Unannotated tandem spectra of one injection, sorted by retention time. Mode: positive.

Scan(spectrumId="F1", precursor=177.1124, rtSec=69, productMz=[97.994,101.003,106.999,107.994,108.993,116.005,117.006,118.001,119.003,125.008,137.001,138.001,140.011,146.007], abundance=[131,307,267,55,63,1000,73,183,57,151,349,114,103,574])

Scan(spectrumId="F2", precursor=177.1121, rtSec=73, productMz=[97.994,99.992,101.003,106.998,107.996,116.006,117.003,118.000,125.010,126.012,137.000,138.003,146.007,147.005], abundance=[223,89,275,330,90,1000,101,147,256,58,263,49,452,103])

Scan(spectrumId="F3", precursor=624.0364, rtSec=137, productMz=[287.954,289.940,331.950,333.947,373.970,393.967,413.983,415.971,455.979,475.996,540.008,558.015,622.030,624.040], abundance=[46,55,68,47,44,89,60,87,89,68,123,103,1000,107])

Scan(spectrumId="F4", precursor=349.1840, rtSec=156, productMz=[347.178,349.183], abundance=[66,1000])

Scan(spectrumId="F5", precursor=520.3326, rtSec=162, productMz=[133.086,177.111,178.114,221.139,265.167,283.172,309.194,353.219,354.218,459.281,503.306,504.308,506.315,520.334], abundance=[233,390,70,100,71,68,72,91,85,149,1000,290,58,811])

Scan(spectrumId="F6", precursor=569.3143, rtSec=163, productMz=[569.315], abundance=[1000])

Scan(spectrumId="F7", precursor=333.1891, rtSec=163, productMz=[149.060,196.956,253.102,254.100,331.142,333.188], abundance=[258,61,108,61,49,1000])

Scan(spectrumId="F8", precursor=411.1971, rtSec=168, productMz=[131.039,181.103,185.112,217.085,331.121,396.209,409.181,411.197], abundance=[52,73,57,40,41,48,99,1000])

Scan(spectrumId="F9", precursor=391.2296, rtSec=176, productMz=[123.120,149.021,151.108,175.073,178.101,221.149,239.147,305.159,351.142,375.180,389.194,389.251,391.230], abundance=[39,47,54,46,60,42,36,43,46,47,86,65,1000])

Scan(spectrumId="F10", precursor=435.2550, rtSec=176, productMz=[135.043,151.071,161.058,177.089,178.088,183.075,237.108,257.047,265.135,433.192,435.255], abundance=[51,73,39,37,57,55,48,36,42,39,1000])

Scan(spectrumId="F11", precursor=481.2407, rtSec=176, productMz=[241.142,327.202,349.179,439.190,479.181,479.283,479.357,481.241], abundance=[72,52,52,72,82,1000,53,249])

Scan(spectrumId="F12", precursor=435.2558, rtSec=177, productMz=[135.044,139.037,139.111,150.108,157.053,165.128,263.126,349.186,361.156,403.162,419.201,433.207,435.255], abundance=[51,54,52,82,93,75,90,152,85,59,81,96,1000])

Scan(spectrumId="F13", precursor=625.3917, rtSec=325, productMz=[274.937,331.954,413.966,540.007,559.007,605.426,622.025,622.439,623.034,625.393], abundance=[42,55,61,42,36,50,266,44,69,1000])

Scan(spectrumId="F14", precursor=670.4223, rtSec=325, productMz=[287.140,670.420], abundance=[84,1000])

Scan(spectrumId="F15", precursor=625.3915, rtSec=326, productMz=[271.150,329.958,373.966,539.999,622.032,622.445,623.030,625.392], abundance=[37,35,42,46,158,60,80,1000])

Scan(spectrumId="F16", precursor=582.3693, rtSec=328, productMz=[171.064,232.092,337.106,469.244,582.369], abundance=[73,87,142,123,1000])

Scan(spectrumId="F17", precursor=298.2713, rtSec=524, productMz=[95.086,135.119,239.239,257.248,258.252,275.260,276.266], abundance=[51,69,202,1000,173,245,63])

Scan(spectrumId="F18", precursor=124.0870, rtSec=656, productMz=[123.070,123.091,124.087], abundance=[54,123,1000])

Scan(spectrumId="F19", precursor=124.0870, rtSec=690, productMz=[107.059,108.063,124.087], abundance=[53,52,1000])

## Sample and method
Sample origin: Cyanobacteria
MS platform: maXis
Dataset: Cyanobacteria Plate 32 33 34
